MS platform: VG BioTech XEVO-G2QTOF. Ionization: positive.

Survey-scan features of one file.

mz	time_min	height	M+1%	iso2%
607.255	10.87	9.8e3	42	12
781.556	10.87	1.7e3	-	-
606.248	10.87	1.3e3	-	-
599.420	10.87	1.4e3	-	-
780.553	10.88	2.8e3	-	-
756.553	10.88	5.5e3	44	-
782.568	10.88	2.4e3	44	-
758.567	10.89	2.5e3	-	-
600.426	10.89	1.4e3	-	-
961.492	10.89	1.8e3	44	19
599.429	10.90	2.6e3	-	-
581.419	10.90	1.9e3	33	-
280.265	10.90	2.9e3	18	-
245.226	10.90	1.3e3	-	-
263.236	10.91	2.7e3	11	-
613.409	10.93	1.6e4	48	23
651.366	10.93	7.9e3	44	15
658.469	10.93	4.7e3	-	-
595.399	10.93	1.7e3	40	-
401.266	10.93	1.3e3	22	-
714.480	10.93	1.2e3	-	-
364.343	10.93	1.4e3	-	-
757.570	10.93	1.2e3	-	-
363.310	10.93	3.1e3	19	-
319.283	10.94	2.0e3	-	-
407.340	10.94	1.3e3	-	-
408.379	10.94	1.2e3	-	-
408.367	10.94	2.7e3	-	-
452.395	10.94	1.5e3	-	-
357.240	10.94	1.4e3	-	-
297.083	10.96	1.2e3	-	-
263.237	10.96	3.3e3	16	-
245.226	10.96	1.5e3	-	-
584.435	10.97	1.2e3	-	-
660.483	10.97	2.6e3	-	-
963.506	10.97	2.6e3	43	14
579.403	10.97	1.5e3	-	-
279.232	10.97	1.1e4	25	6
1007.525	10.97	1.2e3	-	-
597.413	10.97	4.5e3	-	-
